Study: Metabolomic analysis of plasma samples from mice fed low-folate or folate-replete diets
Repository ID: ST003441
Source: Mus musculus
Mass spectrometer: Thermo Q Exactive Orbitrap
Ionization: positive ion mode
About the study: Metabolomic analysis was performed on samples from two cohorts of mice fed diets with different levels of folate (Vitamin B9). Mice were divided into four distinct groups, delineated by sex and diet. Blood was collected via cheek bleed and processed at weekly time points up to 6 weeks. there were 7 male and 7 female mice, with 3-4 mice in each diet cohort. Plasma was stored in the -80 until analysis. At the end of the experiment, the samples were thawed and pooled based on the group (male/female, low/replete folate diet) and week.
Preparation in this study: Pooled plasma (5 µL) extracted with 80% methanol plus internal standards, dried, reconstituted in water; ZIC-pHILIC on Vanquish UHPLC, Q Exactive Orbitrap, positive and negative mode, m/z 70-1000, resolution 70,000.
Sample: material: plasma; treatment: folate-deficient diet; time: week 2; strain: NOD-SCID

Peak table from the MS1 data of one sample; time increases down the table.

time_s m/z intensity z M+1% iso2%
746 212.106 3.3e5 - - -
746 168.069 3.1e5 - - -
746 129.018 2.8e5 - - -
746 147.029 2.7e5 - - -
746 213.094 2.6e5 - - -
746 152.047 2.5e5 - - -
746 175.024 2.3e5 - - -
746 139.003 2.0e5 - - -
746 353.997 1.5e5 - - -
746 107.070 1.5e5 - - -
747 433.331 2.8e5 - - -
747 312.971 2.6e5 - - -
747 369.351 1.5e5 - - -
747 193.134 1.4e5 - - -
749 814.627 4.0e5 - - -
749 274.040 2.1e5 - - -
749 776.595 1.8e5 - - -
749 157.170 1.5e5 - - -
750 256.030 6.0e5 - - -
750 297.056 4.4e5 - - -
750 90.091 3.1e5 - - -
751 177.102 3.0e5 - - -
751 230.990 2.8e5 - - -
751 800.614 2.7e5 - - -
751 172.116 1.6e5 - - -
751 158.154 1.6e5 - - -
751 290.269 1.4e5 - - -
751 186.124 1.3e5 - - -
752 407.030 2.5e5 - - -
753 155.107 2.5e5 - - -
753 86.060 2.3e5 - - -
753 313.175 1.5e5 - - -
754 236.998 6.1e5 - - -
754 161.079 3.7e5 - - -
754 344.185 3.4e5 - - -
754 202.180 2.2e5 - - -
754 158.118 1.2e5 - - -
756 70.065 4.2e5 - - -
756 402.226 2.6e5 - - -
756 150.027 1.6e5 - - -
756 123.055 1.3e5 - - -
757 710.874 1.5e5 - - -
759 755.632 3.8e5 - - -
759 155.079 3.4e5 - - -
760 156.077 8.2e5 - - -
760 177.061 2.1e5 - - -
761 126.103 1.7e5 - - -
761 751.345 1.3e5 - - -
763 110.071 1.5e5 - - -
763 172.116 1.3e5 - - -
764 137.071 1.2e6 - - -
764 165.088 3.9e5 - - -
764 193.134 1.3e5 - - -
765 755.796 2.5e5 - - -
766 212.087 3.9e5 - - -
766 168.138 1.6e5 - - -
766 199.181 1.1e5 - - -
769 248.170 2.9e5 - - -
769 188.140 1.8e5 - - -
769 111.055 1.4e5 - - -
770 734.568 2.0e5 - - -
771 212.177 1.2e5 - - -
772 803.411 3.2e5 - - -
772 212.085 3.0e5 - - -
772 135.096 3.0e5 - - -
772 121.966 1.8e5 - - -
772 212.014 1.1e5 - - -
772 205.086 1.0e5 - - -
773 372.216 2.1e5 - - -
773 302.182 1.9e5 - - -
773 776.536 1.9e5 - - -
773 257.149 1.1e5 - - -
773 241.155 1.0e5 - - -
775 126.055 1.1e5 - - -
776 162.132 3.7e5 - - -
776 84.081 1.2e5 - - -
777 776.596 2.5e5 - - -
777 144.102 1.9e5 - - -
777 145.986 1.0e5 - - -
778 157.084 2.7e5 - - -
778 785.650 1.3e5 - - -
779 142.948 1.9e5 - - -
779 220.925 1.6e5 - - -
779 405.199 1.5e5 - - -
779 790.546 1.5e5 - - -
779 391.960 1.2e5 - - -
779 171.138 8.6e4 - - -
781 250.051 5.6e5 - - -
781 809.586 9.7e4 - - -
781 175.119 9.4e4 - - -
781 674.232 9.0e4 - - -
782 212.106 1.8e5 - - -
782 164.067 1.0e5 - - -
784 312.178 1.6e5 - - -
784 755.579 1.4e5 - - -
784 164.930 1.3e5 - - -
785 144.928 1.3e5 - - -
785 120.066 1.2e5 - - -
785 160.108 9.0e4 - - -
787 123.055 1.3e5 - - -
787 396.915 1.3e5 - - -
787 910.261 1.3e5 - - -
788 128.954 5.6e5 - - -
788 304.899 9.2e4 - - -
799 135.061 1.2e5 - - -
799 135.144 1.1e5 - - -
803 212.105 9.1e4 - - -
806 308.091 2.5e5 - - -
806 130.081 1.3e5 - - -
806 325.160 8.9e4 - - -
807 246.181 2.8e5 - - -
809 331.165 1.3e5 - - -
809 359.204 1.2e5 - - -
809 130.105 1.0e5 - - -
811 293.218 2.4e5 - - -
811 210.109 1.8e5 - - -
811 311.035 1.3e5 - - -
811 251.135 9.7e4 - - -
811 149.060 8.8e4 - - -
812 130.081 3.6e5 - - -
812 130.090 3.1e5 - - -
812 101.107 2.2e5 - - -
812 130.125 2.0e5 - - -
812 102.091 1.2e5 - - -
813 147.107 4.5e5 - - -
813 85.084 2.6e5 - - -
813 147.065 2.2e5 - - -
813 207.051 1.9e5 - - -
814 148.110 4.2e5 - - -
814 112.076 1.8e5 - - -
814 153.132 9.2e4 - - -
816 359.164 4.9e5 - - -
816 185.069 1.9e5 - - -
816 131.083 1.9e5 - - -
816 527.251 1.5e5 - - -
816 477.270 1.2e5 - - -
816 435.146 1.2e5 - - -
816 289.053 1.1e5 - - -
817 315.187 3.5e5 1 26 19
817 136.100 1.9e5 - - -
817 413.164 1.8e5 - - -
817 192.131 1.1e5 - - -
818 147.108 3.7e5 - - -
818 130.081 3.5e5 - - -
818 147.120 2.8e5 - - -
818 130.093 2.4e5 - - -
818 147.105 1.6e5 - - -
818 483.275 9.9e4 - - -
818 147.122 9.7e4 - - -
819 147.107 3.7e5 - - -
819 90.095 2.7e5 - - -
819 337.169 2.1e5 - - -
819 191.103 1.8e5 - - -
819 273.068 1.1e5 - - -
819 226.086 9.1e4 - - -
820 147.067 1.9e5 - - -
820 130.126 1.7e5 - - -
820 130.048 1.4e5 - - -
822 177.109 2.4e5 - - -
822 135.097 2.3e5 - - -
822 154.124 2.2e5 - - -
822 353.147 9.6e4 - - -
823 358.200 6.1e5 - - -
823 315.200 1.2e5 - - -
824 87.044 1.4e5 - - -
824 447.346 9.8e4 - - -
826 402.164 1.5e5 - - -
826 199.091 1.4e5 - - -
828 363.046 1.2e5 - - -
828 165.088 9.2e4 - - -
830 231.069 1.8e5 - - -
830 814.685 1.5e5 - - -
830 209.075 1.4e5 - - -
834 975.349 1.9e5 - - -
835 853.432 3.1e5 - - -
835 910.127 2.7e5 - - -
835 803.230 2.2e5 - - -
835 758.828 1.7e5 - - -
836 853.493 4.0e5 - - -
836 803.466 2.3e5 - - -
836 910.192 2.1e5 3 180 -
836 212.085 1.1e5 - - -
837 803.347 3.1e5 - - -
837 910.260 3.0e5 - - -
837 983.637 1.7e5 - - -
838 853.556 3.0e5 - - -
838 910.596 1.7e5 - - -
838 858.364 1.0e5 - - -
840 975.137 3.4e5 - - -
840 918.263 3.0e5 - - -
840 853.682 2.3e5 - - -
840 858.429 1.8e5 - - -
840 853.244 1.7e5 - - -
841 758.717 3.0e5 - - -
841 910.058 1.8e5 3 213 -
841 923.994 1.1e5 - - -
842 175.110 7.2e5 - - -
842 175.108 2.4e5 - - -
842 915.457 2.3e5 - - -
842 860.932 2.2e5 - - -
842 803.291 2.1e5 - - -
842 980.990 1.9e5 - - -
843 70.065 4.4e5 - - -
843 853.368 2.2e5 - - -
843 915.992 1.6e5 - - -
843 175.105 1.4e5 - - -
844 175.181 4.3e5 - - -
844 915.593 2.3e5 - - -
844 175.060 2.2e5 - - -
844 175.091 1.4e5 - - -
844 185.135 1.2e5 - - -
846 386.206 1.2e6 1 19 -
846 116.071 9.0e5 - - -
846 235.057 2.3e5 - - -
846 131.129 1.2e5 - - -
846 674.231 1.2e5 - - -
846 415.176 1.1e5 - - -
846 858.743 1.0e5 - - -
847 219.083 1.0e6 - - -
847 371.212 7.9e5 - - -
847 84.081 3.7e5 - - -
847 184.130 3.4e5 - - -
847 910.194 1.6e5 - - -
847 74.023 1.1e5 - - -
847 391.052 9.3e4 - - -
848 179.090 3.9e5 - - -
848 157.108 3.1e5 - - -
848 219.109 1.4e5 - - -
848 408.188 1.4e5 - - -
848 133.086 9.9e4 - - -
849 184.124 1.1e6 - - -
849 70.065 5.2e5 - - -
849 349.230 3.6e5 - - -
849 853.619 3.0e5 - - -
849 135.107 2.8e5 - - -
849 138.105 2.7e5 - - -
849 381.220 2.6e5 - - -
849 213.075 2.5e5 - - -
849 167.104 2.5e5 - - -
849 259.075 1.9e5 - - -
849 180.074 1.6e5 - - -
849 396.214 1.5e5 - - -
849 975.065 1.5e5 - - -
849 253.096 1.5e5 - - -
850 135.096 2.4e5 - - -
850 238.115 2.4e5 - - -
850 393.194 2.2e5 - - -
850 229.091 1.6e5 - - -
850 198.104 1.4e5 - - -
850 372.215 1.2e5 - - -
850 75.075 1.0e5 - - -
852 359.238 1.4e5 - - -
852 175.135 1.3e5 - - -
852 237.081 1.0e5 - - -
853 175.131 1.5e5 - - -
853 185.120 1.0e5 - - -
854 910.595 1.3e5 - - -
854 975.349 1.1e5 - - -
855 207.109 3.7e5 - - -
855 853.493 2.7e5 - - -
856 185.136 1.2e5 - - -
858 915.525 2.3e5 - - -
858 803.229 1.9e5 - - -
860 822.958 1.9e5 - - -
860 910.327 1.5e5 - - -
865 212.084 9.3e4 - - -
866 853.623 1.5e5 - - -
867 731.552 9.4e4 - - -
867 849.340 9.1e4 - - -
868 769.103 1.1e5 - - -
868 853.557 9.4e4 - - -
870 889.318 9.6e4 - - -
872 659.233 8.9e4 - - -
873 834.599 1.1e5 - - -
876 189.135 9.7e5 1 9 -
876 659.377 1.7e5 - - -
877 290.087 1.5e5 - - -
879 659.519 1.0e5 - - -
882 175.127 1.0e5 - - -
883 135.109 1.1e5 - - -
884 985.618 1.1e5 - - -
885 616.175 3.1e5 - - -
885 674.231 1.4e5 - - -
887 212.084 1.4e5 - - -
888 304.899 1.4e5 - - -
890 123.040 3.0e5 - - -
891 135.107 2.8e5 - - -
893 142.948 1.2e5 - - -
894 138.055 2.4e5 - - -
895 673.229 4.0e5 - - -
895 839.642 1.1e5 - - -
897 212.105 1.5e5 - - -
897 322.910 9.2e4 - - -
897 931.568 8.8e4 - - -
900 839.441 1.6e5 - - -
900 811.601 9.2e4 - - -
901 135.144 1.1e5 - - -
901 80.049 1.1e5 - - -
901 215.016 9.9e4 - - -
901 164.067 9.7e4 - - -
902 135.096 3.0e5 - - -
902 208.154 1.0e5 - - -
907 115.112 1.0e6 - - -
908 396.915 1.8e5 - - -
908 192.131 1.1e5 - - -
908 135.110 8.7e4 - - -
913 135.097 3.0e5 - - -
913 172.153 8.9e4 - - -
914 220.925 1.1e5 - - -
915 136.107 9.8e4 - - -
917 137.108 8.7e4 - - -
919 400.887 1.1e5 - - -
920 212.106 2.1e5 - - -
924 391.960 1.4e5 - - -
924 278.903 1.0e5 - - -
926 130.159 9.4e4 - - -
928 205.086 1.5e5 - - -
929 144.066 1.5e5 - - -
930 82.014 1.0e5 - - -
931 135.097 3.2e5 - - -
931 212.087 2.3e5 - - -
932 186.124 1.3e5 - - -
934 230.140 3.1e5 - - -
935 113.071 9.0e4 - - -
936 135.096 2.7e5 - - -
937 212.109 1.0e5 - - -
937 375.937 9.4e4 - - -
940 142.086 9.0e4 - - -
941 135.107 3.0e5 - - -
941 135.144 1.4e5 - - -
941 133.086 9.4e4 - - -
944 130.050 9.7e4 - - -
948 257.933 7.3e5 - - -
948 262.888 5.1e5 - - -
948 284.870 2.9e5 - - -
948 306.852 1.1e5 - - -
949 124.087 7.8e5 - - -
949 337.899 3.0e5 - - -
949 212.177 1.1e5 - - -
949 125.107 9.1e4 - - -
950 212.085 2.4e5 - - -
953 212.104 2.4e5 - - -
953 342.854 1.1e5 - - -
954 135.106 2.7e5 - - -
955 290.269 1.5e5 - - -
957 194.118 2.7e5 - - -
957 212.105 2.5e5 - - -
958 318.938 1.1e5 - - -
959 212.015 1.0e5 - - -
960 135.096 2.8e5 - - -
960 135.097 2.7e5 - - -
963 126.055 1.2e5 - - -
964 104.071 4.4e5 - - -
964 212.087 2.5e5 - - -
964 278.903 1.1e5 - - -
966 97.991 1.2e5 - - -
967 212.105 2.4e5 - - -
969 162.076 1.4e5 - - -
969 158.118 1.3e5 - - -
970 135.107 2.7e5 - - -
970 110.071 9.0e4 - - -
976 452.880 1.3e5 - - -
976 352.921 1.1e5 - - -
976 151.096 8.8e4 - - -
981 212.105 2.3e5 - - -
981 261.121 1.5e5 - - -
981 212.013 1.2e5 - - -
981 173.137 9.6e4 - - -
982 322.910 9.6e4 - - -
983 156.077 4.8e5 - - -
983 382.876 1.5e5 - - -
984 213.094 2.2e5 - - -
987 212.085 2.8e5 - - -
987 165.088 1.9e5 - - -
987 274.932 1.6e5 - - -
987 161.096 9.4e4 - - -
987 125.107 8.9e4 - - -
988 172.116 1.7e5 - - -
988 311.945 1.2e5 - - -
988 199.169 9.9e4 - - -
988 209.069 9.1e4 - - -
990 318.938 9.6e4 - - -
990 213.146 8.9e4 - - -
992 173.117 9.9e4 - - -
992 220.925 9.8e4 - - -
993 214.099 3.0e5 - - -
993 215.094 1.7e5 - - -
993 149.060 1.3e5 - - -
993 198.001 1.0e5 - - -
993 82.014 9.0e4 - - -
994 118.086 1.0e6 - - -
994 297.960 8.6e4 - - -
995 135.096 2.9e5 - - -
995 212.084 2.6e5 - - -
995 135.144 1.5e5 - - -
996 966.709 1.2e5 - - -
998 111.055 1.5e5 - - -
999 125.071 6.8e5 - - -
999 135.107 2.7e5 - - -
999 375.937 1.5e5 - - -
